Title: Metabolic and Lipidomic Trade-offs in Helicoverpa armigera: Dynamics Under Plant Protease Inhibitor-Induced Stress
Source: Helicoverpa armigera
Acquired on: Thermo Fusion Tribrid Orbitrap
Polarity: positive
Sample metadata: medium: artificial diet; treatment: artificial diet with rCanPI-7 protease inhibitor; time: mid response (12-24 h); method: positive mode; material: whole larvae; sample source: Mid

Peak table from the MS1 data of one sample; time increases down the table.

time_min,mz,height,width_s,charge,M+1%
0.90,512.295,6.9e4,7,-,-
0.90,374.287,6.7e4,14,-,-
0.90,369.222,6.5e4,13,-,-
0.90,474.258,6.5e4,11,-,-
0.90,309.144,6.2e4,11,-,-
0.90,449.146,5.8e4,13,-,-
0.90,463.275,5.8e4,9,-,-
0.90,513.243,5.6e4,11,-,-
0.90,572.292,5.6e4,9,-,-
0.90,372.272,5.2e4,14,-,-
0.90,283.188,5.2e4,16,-,-
0.90,456.329,5.1e4,14,-,-
0.90,492.313,5.0e4,9,-,-
0.90,351.154,5.0e4,13,-,-
0.90,327.154,4.8e4,14,-,-
0.90,399.212,4.7e4,13,-,-
0.90,257.188,4.7e4,27,-,-
0.90,941.504,4.4e4,9,-,-
0.90,516.305,4.4e4,9,-,-
0.93,293.209,7.9e5,20,1,20
0.93,311.219,6.0e5,18,1,21
0.93,355.243,4.9e5,11,1,20
0.93,351.212,4.8e5,14,1,19
0.93,463.254,4.5e5,9,1,26
0.93,275.198,3.5e5,23,-,-
0.93,441.128,3.1e5,11,1,29
0.93,483.340,3.0e5,9,1,29
0.93,333.261,2.9e5,9,1,18
0.93,315.251,2.8e5,13,-,-
0.93,329.230,2.4e5,18,1,27
0.93,401.298,2.2e5,11,1,26
0.93,447.280,2.2e5,11,-,-
0.93,430.292,1.9e5,11,1,30
0.93,465.339,1.9e5,9,1,25
0.93,349.196,1.7e5,14,1,17
0.93,811.304,1.4e5,7,1,60
0.93,393.165,1.4e5,20,-,-
0.93,502.240,1.3e5,7,-,-
0.93,277.189,9.6e4,7,-,-
0.93,269.113,9.0e4,7,-,-
0.93,538.308,9.0e4,9,-,-
0.93,347.159,9.0e4,11,-,-
0.93,467.201,8.3e4,11,-,-
0.93,323.160,7.8e4,11,-,-
0.93,253.139,7.7e4,9,-,-
0.93,289.178,7.4e4,16,-,-
0.93,515.258,6.9e4,11,-,-
0.93,283.115,6.3e4,7,-,-
0.93,494.329,6.3e4,9,-,-
0.93,482.365,6.2e4,11,-,-
0.93,437.344,5.8e4,7,-,-
0.93,266.150,5.6e4,9,-,-
0.93,402.282,5.5e4,14,-,-
0.93,279.155,5.1e4,18,-,-
0.93,485.236,4.8e4,7,-,-
0.93,281.171,4.8e4,16,-,-
0.93,379.256,4.5e4,9,-,-
0.93,253.178,4.4e4,25,-,-
0.93,339.214,4.1e4,13,-,-
0.96,475.277,8.5e5,9,1,22
0.96,372.241,6.9e5,9,1,27
0.96,260.256,4.1e5,9,-,-
0.96,409.159,3.3e5,14,1,27
0.96,267.121,2.6e5,11,-,-
0.96,281.100,2.5e5,11,-,-
0.96,369.167,2.4e5,9,1,29
0.96,431.215,2.4e5,11,1,31
0.96,394.233,2.4e5,13,1,25
0.96,255.147,1.3e5,7,-,-
0.96,376.303,1.3e5,11,-,-
0.96,338.267,9.3e4,18,-,-
0.96,477.302,7.0e4,7,-,-
0.96,418.219,6.9e4,9,-,-
0.96,263.089,5.5e4,7,-,-
0.96,265.105,4.8e4,7,-,-
0.99,451.360,3.1e5,11,1,32
0.99,331.245,2.6e5,20,1,23
0.99,349.175,2.4e5,13,-,-
0.99,258.277,1.9e5,13,-,-
0.99,279.091,1.9e5,9,-,-
0.99,356.144,1.1e5,7,-,-
0.99,542.282,6.3e4,7,-,-
0.99,320.256,4.8e4,14,-,-
1.02,518.321,9.5e5,11,1,31
1.02,425.227,6.9e5,14,1,26
1.02,574.287,6.7e5,9,1,28
1.02,572.271,6.0e5,9,1,27
1.02,558.313,5.2e5,9,1,33
1.02,556.297,4.9e5,11,-,-
1.02,492.269,4.2e5,11,1,24
1.02,348.308,3.8e5,9,1,22
1.02,318.189,3.4e5,11,-,-
1.02,379.185,3.3e5,13,-,-
1.02,556.357,3.2e5,9,-,-
1.02,396.248,2.1e5,11,-,-
1.02,502.288,1.8e5,11,-,-
1.02,370.329,1.8e5,11,-,-
1.02,408.308,1.6e5,9,-,-
1.02,369.261,1.4e5,23,-,-
1.02,537.396,9.9e4,12,-,-
